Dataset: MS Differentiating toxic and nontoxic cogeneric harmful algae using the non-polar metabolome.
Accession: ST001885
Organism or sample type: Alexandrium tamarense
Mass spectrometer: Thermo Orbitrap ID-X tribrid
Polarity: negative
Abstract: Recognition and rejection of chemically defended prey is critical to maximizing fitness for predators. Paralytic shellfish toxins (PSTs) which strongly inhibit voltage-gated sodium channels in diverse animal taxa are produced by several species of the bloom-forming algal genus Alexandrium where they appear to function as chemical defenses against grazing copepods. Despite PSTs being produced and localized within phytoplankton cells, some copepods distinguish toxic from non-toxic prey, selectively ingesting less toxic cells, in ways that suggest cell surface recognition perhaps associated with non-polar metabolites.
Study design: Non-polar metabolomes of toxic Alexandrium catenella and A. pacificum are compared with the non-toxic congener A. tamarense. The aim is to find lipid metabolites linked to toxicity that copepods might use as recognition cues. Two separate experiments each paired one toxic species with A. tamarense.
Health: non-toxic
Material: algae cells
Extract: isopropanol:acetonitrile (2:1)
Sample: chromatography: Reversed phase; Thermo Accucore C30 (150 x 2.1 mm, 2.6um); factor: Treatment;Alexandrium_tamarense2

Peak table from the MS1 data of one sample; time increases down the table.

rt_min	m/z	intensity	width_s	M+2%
2.57	609.400	2.6e5	4	-
2.57	497.422	2.6e5	15	-
2.57	830.564	1.7e5	2	-
2.57	668.425	1.5e5	9	-
2.57	525.381	1.4e5	8	-
2.57	775.456	1.4e5	18	-
2.57	491.411	1.3e5	5	-
2.58	669.437	2.5e5	4	-
2.58	613.385	1.7e5	5	-
2.58	615.365	1.6e5	4	-
2.58	1087.496	1.3e5	2	-
2.58	549.454	1.2e5	19	-
2.59	869.575	5.5e5	4	-
2.59	767.450	4.2e5	4	-
2.59	963.489	3.6e5	4	35
2.59	876.585	3.5e5	6	-
2.59	529.366	2.5e5	5	-
2.59	1902.035	2.2e5	2	69
2.59	873.536	2.0e5	3	-
2.59	868.507	2.0e5	3	-
2.59	927.512	1.5e5	2	-
2.59	1685.938	1.3e5	2	-
2.59	799.410	1.1e5	5	-
2.59	1665.957	1.0e5	11	-
2.60	792.472	1.8e5	2	-
2.60	819.436	1.0e5	6	-
2.61	590.427	1.9e5	3	-
2.61	170.833	1.2e5	3	-
2.61	653.381	1.2e5	11	-
2.61	168.836	1.1e5	3	-
2.62	397.332	6.5e5	3	-
2.62	341.306	4.3e5	4	-
2.62	475.328	4.1e5	3	-
2.62	459.363	3.2e5	3	-
2.62	595.494	2.4e5	8	-
2.62	479.411	2.3e5	9	-
2.62	495.370	2.1e5	3	-
2.62	477.344	2.1e5	3	-
2.62	425.400	1.8e5	3	-
2.62	293.176	1.8e5	11	-
2.62	639.447	1.7e5	8	-
2.62	693.437	1.7e5	8	-
2.62	505.427	1.7e5	3	-
2.62	707.474	1.5e5	8	-
2.62	569.478	1.4e5	4	-
2.62	637.505	1.3e5	19	-
2.62	853.580	1.3e5	8	-
2.62	1162.920	1.3e5	7	-
2.62	767.510	1.2e5	4	-
2.62	773.484	1.2e5	11	-
2.62	896.538	1.1e5	3	-
2.62	513.380	1.1e5	3	-
2.62	774.444	1.1e5	12	-
2.62	547.377	1.0e5	4	-
2.62	651.447	1.0e5	7	-
2.63	761.488	6.6e5	3	12
2.63	1009.208	4.7e5	2	-
2.63	493.427	4.3e5	3	-
2.63	678.495	4.2e5	3	-
2.63	537.454	4.2e5	3	-
2.63	881.509	3.8e5	6	-
2.63	705.458	3.2e5	7	-
2.63	439.391	2.7e5	2	-
2.63	1112.923	2.6e5	4	-
2.63	883.591	2.6e5	6	-
2.63	165.041	2.5e5	2	-
2.63	723.484	2.5e5	2	-
2.63	897.504	2.4e5	6	-
2.63	499.322	2.4e5	2	-
2.63	685.407	2.3e5	5	-
2.63	768.482	2.1e5	2	-
2.63	535.438	2.1e5	6	-
2.63	717.435	2.1e5	9	-
2.63	231.932	2.1e5	4	-
2.63	655.396	2.1e5	2	-
2.63	313.079	1.9e5	2	-
2.63	509.386	1.9e5	3	-
2.63	607.494	1.6e5	20	-
2.63	860.494	1.6e5	2	-
2.63	667.479	1.6e5	10	-
2.63	641.381	1.5e5	11	-
2.63	655.425	1.4e5	2	-
2.63	772.475	1.4e5	17	-
2.63	967.568	1.3e5	3	-
2.63	917.552	1.3e5	3	-
2.63	828.548	1.1e5	4	-
2.63	656.446	1.1e5	6	-
2.63	808.522	1.1e5	2	-
2.63	521.459	1.0e5	8	-
2.64	909.481	6.1e5	3	31
2.64	1014.535	4.8e5	3	-
2.64	755.474	4.8e5	6	-
2.64	525.454	3.1e5	3	-
2.64	698.521	2.5e5	4	-
2.64	771.427	2.2e5	3	-
2.64	356.158	2.1e5	3	-
2.64	658.472	1.8e5	4	-
2.64	1801.055	1.4e5	2	-
2.64	656.456	1.3e5	4	-
2.64	799.477	1.2e5	2	-
2.64	623.525	1.1e5	7	-
2.64	694.490	1.1e5	18	-
2.65	899.585	5.4e5	3	-
2.65	992.522	5.3e5	4	-
2.65	173.435	2.8e5	3	-
2.65	688.483	1.9e5	5	-
2.65	654.495	1.7e5	3	-
2.65	825.472	1.6e5	9	-
2.66	597.391	3.3e5	5	-
2.66	929.513	2.6e5	4	-
2.66	255.233	2.5e5	6	-
2.66	869.452	2.1e5	3	-
2.66	1185.768	1.6e5	3	-
2.66	585.400	1.6e5	6	-
2.66	903.537	1.1e5	4	-
2.67	895.554	5.5e5	5	-
2.67	927.634	4.0e5	5	-
2.67	783.436	2.3e5	4	-
2.67	738.516	2.0e5	3	-
2.67	984.261	1.6e5	4	-
2.67	966.917	1.5e5	4	-
2.67	757.486	1.1e5	5	-
2.67	788.486	1.1e5	3	-
2.67	673.344	1.0e5	3	-
2.68	902.549	3.6e5	4	-
2.68	920.611	1.1e5	6	-
2.68	897.606	1.0e5	7	-
2.68	496.365	1.0e5	7	-
2.69	891.657	5.6e5	4	-
2.69	173.435	3.5e5	3	-
2.69	748.429	3.0e5	4	-
2.69	695.453	2.2e5	8	-
2.69	680.474	2.0e5	10	-
2.69	713.454	1.5e5	5	-
2.69	696.469	1.4e5	4	-
2.69	497.458	1.2e5	7	-
2.69	479.338	3.2e5	4	-
2.69	281.249	2.8e5	4	-
2.69	685.432	2.7e5	3	-
2.69	883.468	2.1e5	4	-
2.69	559.379	1.5e5	2	-
2.69	672.488	1.4e5	3	-
2.69	662.464	1.3e5	7	-
2.69	849.425	1.2e5	6	-
2.70	917.673	1.8e5	3	-
2.70	782.488	1.8e5	4	-
2.71	838.605	2.3e5	4	-
2.71	1017.471	2.3e5	5	-
2.71	903.657	1.3e5	5	-
2.72	1022.658	5.6e5	3	27
2.72	839.520	5.3e5	3	-
2.72	1303.670	4.4e5	3	23
2.72	159.975	4.1e5	4	-
2.72	774.516	3.3e5	3	-
2.72	769.466	2.8e5	4	-
2.72	465.305	2.4e5	4	-
2.72	652.479	2.0e5	6	-
2.72	774.574	1.8e5	3	-
2.72	948.585	1.6e5	4	-
2.72	503.390	1.5e5	2	-
2.72	683.428	1.5e5	6	-
2.72	576.430	1.5e5	3	-
2.72	382.174	1.4e5	3	-
2.72	912.562	1.3e5	7	-
2.72	879.559	1.3e5	7	-
2.72	696.505	1.3e5	10	-
2.72	753.412	1.3e5	6	-
2.72	669.458	1.2e5	5	-
2.72	665.536	1.2e5	8	-
2.72	373.010	1.1e5	9	-
2.73	658.482	6.4e5	3	33
2.73	467.411	6.1e5	3	-
2.73	853.478	5.4e5	3	-
2.73	623.393	5.4e5	3	-
2.73	867.559	5.1e5	3	-
2.73	637.468	4.4e5	3	-
2.73	742.466	4.1e5	3	-
2.73	635.416	3.7e5	3	-
2.73	836.509	3.4e5	3	44
2.73	865.543	3.3e5	3	-
2.73	684.505	3.2e5	4	58
2.73	341.269	3.1e5	3	-
2.73	411.348	3.1e5	9	-
2.73	887.541	2.6e5	6	-
2.73	527.396	2.5e5	4	-
2.73	913.602	2.5e5	9	-
2.73	451.380	2.4e5	4	-
2.73	733.490	2.3e5	6	-
2.73	898.554	2.3e5	3	-
2.73	1165.617	2.1e5	4	-
2.73	671.453	2.0e5	5	-
2.73	437.400	2.0e5	6	-
2.73	609.510	1.9e5	9	-
2.73	790.497	1.8e5	5	-
2.73	156.981	1.8e5	5	-
2.73	439.416	1.8e5	4	-
2.73	687.506	1.4e5	4	-
2.73	495.406	1.3e5	3	-
2.73	369.337	1.3e5	3	-
2.73	741.435	1.2e5	13	-
